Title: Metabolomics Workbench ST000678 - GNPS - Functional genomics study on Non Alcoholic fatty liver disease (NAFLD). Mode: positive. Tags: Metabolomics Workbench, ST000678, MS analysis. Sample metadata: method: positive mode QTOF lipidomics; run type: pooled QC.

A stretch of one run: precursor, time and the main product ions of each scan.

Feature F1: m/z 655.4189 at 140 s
strong (>30%): 655.412
medium (5-30%): 301.139 301.215 579.512
weak (<5%): 59.062 125.107 219.174 317.120 377.132 377.266 377.309 595.117 595.465 597.522

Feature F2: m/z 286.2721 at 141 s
strong (>30%): 251.201 268.266 286.275
medium (5-30%): 88.112 142.120 159.118 201.957 215.175 233.192 233.226 269.211 269.252
weak (<5%): 97.070 135.122

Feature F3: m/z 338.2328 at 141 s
strong (>30%): 59.064 338.229
medium (5-30%): 60.066 60.084 149.019 279.247 297.184
weak (<5%): 84.081 101.064 246.182 293.187 296.143 296.197 321.317

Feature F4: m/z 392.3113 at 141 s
strong (>30%): 392.312
medium (5-30%): 149.024 150.027 279.161 310.168
weak (<5%): 114.135 167.031 205.086 236.154 262.149 280.159 332.154 351.189 357.293

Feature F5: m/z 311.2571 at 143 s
strong (>30%): 281.295 311.255
medium (5-30%): 279.286 282.281 294.281
weak (<5%): 127.085 195.170 221.116 240.266 250.247 252.270 264.266 294.201 294.258

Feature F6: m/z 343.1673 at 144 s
strong (>30%): 302.143
medium (5-30%): 88.111 105.068 163.074 195.080 285.164 301.139 325.158 326.305 343.170
weak (<5%): 59.063 207.084 223.114 325.286

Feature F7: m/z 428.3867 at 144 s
strong (>30%): 59.062 411.170
medium (5-30%): 88.112 121.061 311.295 311.308 312.179 327.083 327.223 369.118 370.333 384.189 387.224 393.232

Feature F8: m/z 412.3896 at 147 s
strong (>30%): 412.389
medium (5-30%): 59.062 376.307 376.328 377.335
weak (<5%): 59.069 100.120 109.100 157.079 301.144 311.273 371.153 371.218 376.293

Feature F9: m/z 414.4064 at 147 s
strong (>30%): 376.319 414.406
medium (5-30%): 59.062 88.111 102.128 271.156 295.208 301.145 302.161 354.226 373.227 397.287 397.319 397.367

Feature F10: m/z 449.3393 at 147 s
strong (>30%): 59.063 389.238
medium (5-30%): 88.118 198.218 329.235 329.243 345.228 367.210 367.245 367.272 389.225 391.351 431.238 432.277

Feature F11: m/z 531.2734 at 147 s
strong (>30%): 119.085 531.272
medium (5-30%): 122.070 133.064 397.201 410.311
weak (<5%): 235.148 253.160 261.107 263.128 279.123 307.119 411.179 411.211

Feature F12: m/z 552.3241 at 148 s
strong (>30%): 552.332
medium (5-30%): 88.113 184.071 476.236 494.242 534.376
weak (<5%): 59.066 223.146 274.273 327.209 444.996 492.193 511.208

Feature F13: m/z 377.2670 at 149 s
strong (>30%): 336.185 377.263
medium (5-30%): 256.963
weak (<5%): 217.047 217.057 256.975 261.046 295.190 304.893 334.163 335.123

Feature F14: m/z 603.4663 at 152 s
strong (>30%): 321.210 603.466
weak (<5%): 374.304

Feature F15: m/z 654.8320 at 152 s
strong (>30%): 581.242 637.305 638.310
medium (5-30%): 337.024 393.086 525.181 582.247
weak (<5%): 469.118 526.183 654.831

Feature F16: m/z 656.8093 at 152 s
strong (>30%): 581.241 583.247 637.306 639.310
medium (5-30%): 525.178 527.183 582.248 640.311 654.328 656.809
weak (<5%): 393.087 526.184 584.252 638.307

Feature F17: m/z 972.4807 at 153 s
strong (>30%): 637.304 654.332
medium (5-30%): 581.242 638.311 972.479
weak (<5%): 525.182 655.335

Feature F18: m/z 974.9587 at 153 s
strong (>30%): 637.305 659.287 974.956
medium (5-30%): 581.243 638.308 639.310 654.329 660.290
weak (<5%): 640.314 655.335 656.342 966.444

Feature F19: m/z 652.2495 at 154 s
strong (>30%): 635.297
medium (5-30%): 184.078 225.028 321.214 523.183 579.207 579.255 611.250 637.294 637.320 644.300 644.352
weak (<5%): 579.228 592.490

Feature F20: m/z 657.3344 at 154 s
strong (>30%): 640.314 657.334
medium (5-30%): 528.188 581.243 582.241 583.251 584.252 637.306 638.309 639.312
weak (<5%): 527.185 654.334

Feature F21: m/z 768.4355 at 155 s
strong (>30%): 132.138 768.433
medium (5-30%): 637.297
weak (<5%): 86.097 132.076 132.109 341.323 515.259 610.320 627.531 627.557 713.229 727.204

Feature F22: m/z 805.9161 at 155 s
strong (>30%): 637.308 797.409 805.919
medium (5-30%): 170.128 581.253 637.278 656.284 659.270 659.302 797.888
weak (<5%): 525.182 637.342 660.279 797.445

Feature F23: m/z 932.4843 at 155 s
strong (>30%): 637.305 654.331
medium (5-30%): 581.244 932.479
weak (<5%): 279.158

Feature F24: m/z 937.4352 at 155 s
strong (>30%): 301.142 659.288 937.437
medium (5-30%): 583.388 637.300
weak (<5%): 584.387 638.314 654.326

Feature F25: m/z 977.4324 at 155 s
strong (>30%): 659.286 977.436
medium (5-30%): 660.289
weak (<5%): 661.291

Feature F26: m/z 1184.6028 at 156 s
strong (>30%): 531.273 1184.602
medium (5-30%): 548.302
weak (<5%): 119.086 397.200 411.178 637.304

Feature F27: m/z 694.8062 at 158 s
strong (>30%): 59.063 579.535 581.244 637.305 656.281 686.290 694.804
medium (5-30%): 525.179 693.148
weak (<5%): 337.024 654.325 658.256 686.791

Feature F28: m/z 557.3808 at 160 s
strong (>30%): 122.071 436.325
weak (<5%): 126.038 548.902

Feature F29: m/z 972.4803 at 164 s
strong (>30%): 637.305 654.330
medium (5-30%): 581.244 638.311 972.477
weak (<5%): 655.337

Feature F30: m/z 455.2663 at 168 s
strong (>30%): 321.211 455.269
medium (5-30%): 395.247
weak (<5%): 409.348 414.274

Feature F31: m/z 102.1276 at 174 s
strong (>30%): 60.047 102.129
medium (5-30%): 60.084
weak (<5%): 57.073 58.066

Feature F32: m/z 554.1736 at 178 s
strong (>30%): 355.071 371.100
medium (5-30%): 207.033 223.064 266.998 281.052 537.148 554.177
weak (<5%): 297.081 341.015 420.185 445.126 519.137 537.439

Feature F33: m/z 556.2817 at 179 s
strong (>30%): 357.068 371.103 373.100 539.257
medium (5-30%): 159.079 223.065 225.062 266.998 281.051 283.052 355.071 356.071 372.105 556.281

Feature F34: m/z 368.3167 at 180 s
strong (>30%): 88.113 89.117 228.201 368.311
medium (5-30%): 123.118 135.115 137.091 175.145 193.166 225.120 323.305 350.314 351.184 351.301

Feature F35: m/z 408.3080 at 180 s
strong (>30%): 221.174 250.177 408.305
medium (5-30%): 81.019 149.024 192.137 220.167 222.186 266.173 362.303 391.286 406.291
weak (<5%): 178.121 206.152

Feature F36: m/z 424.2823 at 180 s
strong (>30%): 237.149 424.282
medium (5-30%): 266.152 422.267
weak (<5%): 96.993 194.096 222.122 236.145 239.152 265.145 310.139 323.232 407.305 407.340

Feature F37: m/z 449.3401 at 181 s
strong (>30%): 59.063 449.337
medium (5-30%): 368.335 386.344 414.347
weak (<5%): 157.102 171.154 386.359 389.256 396.324 413.355 432.303

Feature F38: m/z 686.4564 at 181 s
strong (>30%): 408.307 669.330 686.459
medium (5-30%): 221.174 250.179 266.176 301.146 362.301 391.285 406.287 613.271
weak (<5%): 149.023 406.306 557.194

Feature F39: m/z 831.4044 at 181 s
strong (>30%): 553.251
medium (5-30%): 301.141 831.410
weak (<5%): 532.285

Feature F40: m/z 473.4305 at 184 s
strong (>30%): 88.113 473.433
medium (5-30%): 59.062
weak (<5%): 88.078

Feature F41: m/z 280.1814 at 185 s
strong (>30%): 149.023 150.026
medium (5-30%): 205.085 206.089
weak (<5%): 121.028 122.031

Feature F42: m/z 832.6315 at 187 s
strong (>30%): 832.630
medium (5-30%): 553.257 554.257
weak (<5%): 133.082 184.074 301.142 591.344 647.598 772.480 772.535 814.522 814.554 815.601 815.631

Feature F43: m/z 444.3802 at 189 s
strong (>30%): 59.062 310.213 444.381
medium (5-30%): 309.210 324.229 384.251
weak (<5%): 185.115 323.225 399.255 403.238 409.308 409.392 427.308 427.369

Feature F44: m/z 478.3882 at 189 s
strong (>30%): 88.113 478.385
medium (5-30%): 167.993 461.273
weak (<5%): 149.022 309.209 368.176 442.200 443.235 443.271 443.312 460.215 460.252 461.319

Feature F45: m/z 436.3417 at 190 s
strong (>30%): 132.106 149.021 261.047 377.124 391.272 395.102 401.328
medium (5-30%): 167.036 302.217 391.291 401.353 401.368 419.328 419.363

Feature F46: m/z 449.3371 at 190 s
strong (>30%): 59.062 367.282 389.264 449.336
medium (5-30%): 104.993 307.244 315.229
weak (<5%): 315.214 393.065 414.353

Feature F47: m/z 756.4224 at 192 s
strong (>30%): 756.420
medium (5-30%): 696.506 720.497
weak (<5%): 59.063 220.179 411.240 412.253 538.248 538.278 573.422 660.279 697.420 738.507 739.508

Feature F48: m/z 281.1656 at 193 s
strong (>30%): 149.022 150.026 151.028
medium (5-30%): 206.089 207.091 281.166
weak (<5%): 121.029 122.032 123.035 205.084

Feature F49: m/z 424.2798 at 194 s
strong (>30%): 323.226 424.280
medium (5-30%): 237.149 364.254 383.245
weak (<5%): 266.152 341.242 383.284

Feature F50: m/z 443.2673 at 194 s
strong (>30%): 309.211 323.226 383.249 443.264
weak (<5%): 341.237

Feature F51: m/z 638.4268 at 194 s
strong (>30%): 638.425
medium (5-30%): 59.063 339.289 582.242
weak (<5%): 337.034 393.084 469.115 525.188 526.191 581.238 603.504 603.539 621.326 621.353

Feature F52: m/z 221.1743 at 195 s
strong (>30%): 221.173
medium (5-30%): 87.048 147.125 179.100 179.119 203.123 203.173 205.142
weak (<5%): 100.980

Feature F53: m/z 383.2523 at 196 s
strong (>30%): 323.226 383.257
medium (5-30%): 301.142
weak (<5%): 291.268 324.234 341.231

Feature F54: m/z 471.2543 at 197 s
strong (>30%): 413.263 471.248
medium (5-30%): 59.063 86.072 101.115 301.137 329.247 369.265 411.247 411.281
weak (<5%): 102.125 453.304 453.323 454.224

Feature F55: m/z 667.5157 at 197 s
strong (>30%): 323.226 607.497 667.521
medium (5-30%): 309.215 383.248
weak (<5%): 301.135 324.228 341.234 353.265 371.313 372.324 383.269 388.341 607.392

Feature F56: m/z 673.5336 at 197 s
strong (>30%): 329.242 613.505 673.531
medium (5-30%): 367.282 389.258 393.290 631.520
weak (<5%): 227.127 301.143 394.291 394.309 395.294 395.320 611.552

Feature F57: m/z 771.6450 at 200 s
strong (>30%): 711.480 771.652
medium (5-30%): 227.166 228.197 244.192 329.239 386.323 386.349 409.298 413.273 487.218 698.332 711.360 754.392

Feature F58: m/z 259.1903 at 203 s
strong (>30%): 98.977 158.010
medium (5-30%): 159.034 182.132 183.134 199.036 224.138 242.216
weak (<5%): 59.064 197.112

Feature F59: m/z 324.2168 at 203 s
strong (>30%): 149.024 279.157 324.217
medium (5-30%): 139.016 205.086 223.113
weak (<5%): 181.058 223.147 279.084 279.094 279.111 282.198 289.179 307.171

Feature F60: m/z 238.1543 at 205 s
strong (>30%): 196.148 238.155
medium (5-30%): 68.014 84.082 112.048 154.088 155.079 179.085 196.103 221.110 221.130 221.147 221.159
weak (<5%): 196.118

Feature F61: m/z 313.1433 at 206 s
strong (>30%): 91.055 149.022 205.085 313.143
weak (<5%): 65.041 121.029 157.081 170.120 229.150 239.063 253.108 255.183

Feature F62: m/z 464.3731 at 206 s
strong (>30%): 74.098 423.323 464.369
medium (5-30%): 447.119
weak (<5%): 88.114 102.128 207.026 223.065 373.280 429.078 429.093 446.371

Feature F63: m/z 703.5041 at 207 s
strong (>30%): 703.499
medium (5-30%): 133.081 177.122 301.149 313.179 425.313 643.317
weak (<5%): 184.081 364.189 425.347 662.302

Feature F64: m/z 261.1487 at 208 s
strong (>30%): 98.976 140.002 141.010 201.060
medium (5-30%): 99.975 99.981 158.993 160.000 160.019 160.037 179.113 208.178 226.177 226.195

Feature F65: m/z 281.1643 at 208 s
strong (>30%): 149.023 150.026 151.028
medium (5-30%): 205.087 206.088 207.090
weak (<5%): 121.032 122.031 123.036

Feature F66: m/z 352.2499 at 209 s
strong (>30%): 74.096 352.245
medium (5-30%): 269.142 279.154 279.235 317.275 334.306 334.319 335.280 335.299
weak (<5%): 59.062 149.022 334.290 335.306

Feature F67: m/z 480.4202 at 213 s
strong (>30%): 88.113 445.364 463.398
medium (5-30%): 89.057 89.117 167.995 239.150 313.303 375.350 427.356 439.320 462.263 463.360
weak (<5%): 133.086

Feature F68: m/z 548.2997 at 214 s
strong (>30%): 531.277
medium (5-30%): 119.085 133.065 397.201
weak (<5%): 135.080 307.118 411.186 488.263 489.257

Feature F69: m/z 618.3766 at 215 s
strong (>30%): 618.376
medium (5-30%): 88.114 558.384
weak (<5%): 59.066 413.263 455.338 517.319 531.282 558.172 558.201 558.404

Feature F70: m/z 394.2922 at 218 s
strong (>30%): 149.023 150.026 151.028 352.283
medium (5-30%): 152.031 167.033 168.037 169.039 281.157 282.172 377.258 377.276 377.330
weak (<5%): 195.122

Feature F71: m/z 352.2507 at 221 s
strong (>30%): 74.099 335.299 352.256
medium (5-30%): 85.047 279.090 279.158
weak (<5%): 57.072 95.083

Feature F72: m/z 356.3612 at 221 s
strong (>30%): 59.062 249.183 339.324
medium (5-30%): 88.113 102.094 161.098 177.089 296.282 298.210 298.321 321.219 338.346 339.194 339.294

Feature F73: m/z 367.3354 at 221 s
strong (>30%): 88.112 89.117 367.333
medium (5-30%): 280.093 322.309 337.355
weak (<5%): 88.079 89.072 145.101 159.116

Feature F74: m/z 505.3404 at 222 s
strong (>30%): 505.337
medium (5-30%): 59.063 177.106 496.862 496.880
weak (<5%): 89.057 115.087 133.085 133.096 155.103 309.184 338.212 391.306 487.436

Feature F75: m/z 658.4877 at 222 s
strong (>30%): 658.487
medium (5-30%): 177.090
weak (<5%): 89.061 133.066 459.263 598.327 623.485

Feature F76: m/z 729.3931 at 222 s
strong (>30%): 729.387
medium (5-30%): 476.278
weak (<5%): 59.060

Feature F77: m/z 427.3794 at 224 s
strong (>30%): 97.100 105.030 173.135 383.203
medium (5-30%): 59.070 104.990 410.299

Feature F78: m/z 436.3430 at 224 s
strong (>30%): 149.023 391.285 436.344
medium (5-30%): 167.034 419.373
weak (<5%): 71.087 113.131 195.122 261.043 261.152 279.153 279.164 353.213 377.133

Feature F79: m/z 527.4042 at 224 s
strong (>30%): 527.402
medium (5-30%): 89.063 133.085 309.199 384.235 518.883 518.917
weak (<5%): 57.073 59.063 85.111 177.110 199.128 392.737 439.331

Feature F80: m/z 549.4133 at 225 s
strong (>30%): 317.107 489.253 549.414
medium (5-30%): 204.979 221.132 406.247 490.237 532.262 540.899
weak (<5%): 133.087 271.116 335.115 490.284 532.393

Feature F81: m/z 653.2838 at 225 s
strong (>30%): 653.282
medium (5-30%): 541.155 597.222 636.321
weak (<5%): 161.137 329.107 352.996 413.272 485.106 533.310 580.283 593.194 593.338 636.286

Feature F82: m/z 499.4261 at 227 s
strong (>30%): 413.262 499.421
medium (5-30%): 59.062 88.112 109.074 373.963 441.294 458.332
weak (<5%): 59.067 397.287 441.261 458.247 481.406 497.798

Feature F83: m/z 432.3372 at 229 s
strong (>30%): 119.085 415.210 432.332
medium (5-30%): 135.079 159.065 355.280 397.192
weak (<5%): 107.083 133.088 147.065 154.119 281.133 281.149 387.187

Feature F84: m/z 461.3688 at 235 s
strong (>30%): 71.061 452.846
medium (5-30%): 59.063 119.085 133.082 177.116 318.191 416.209 416.229 426.324 426.366 426.383 444.226 444.330

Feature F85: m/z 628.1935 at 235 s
strong (>30%): 355.070 371.102 628.194
medium (5-30%): 207.031 223.063 266.999 281.051 297.083 341.019 429.089 445.118 593.155 611.171
weak (<5%): 241.075

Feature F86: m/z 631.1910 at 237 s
strong (>30%): 358.069 373.100 374.100 631.193
medium (5-30%): 223.064 224.064 268.997 355.072 356.068 357.066 371.101 372.098 447.118 448.117

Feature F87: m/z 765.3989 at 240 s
strong (>30%): 748.372
medium (5-30%): 542.204 765.401
weak (<5%): 294.088 378.185 486.143

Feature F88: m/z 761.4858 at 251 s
strong (>30%): 219.174 761.484
medium (5-30%): 744.458
weak (<5%): 179.105 184.072 688.385 688.413 743.529

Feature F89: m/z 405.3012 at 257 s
strong (>30%): 405.303
medium (5-30%): 57.073 71.088 85.102 149.022 261.156 363.189
weak (<5%): 59.059 113.130 275.167 279.148 387.316 387.347 388.318

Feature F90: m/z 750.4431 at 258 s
strong (>30%): 750.443
medium (5-30%): 184.072 413.264 732.542
weak (<5%): 185.076 186.083 314.108 343.171 567.427 691.426 732.517 733.483 733.547 748.142

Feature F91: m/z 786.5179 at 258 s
strong (>30%): 786.517
medium (5-30%): 184.072
weak (<5%): 59.064 203.137 350.169 395.294 396.295 550.347 568.325 601.520 670.523 727.452 768.513 768.547
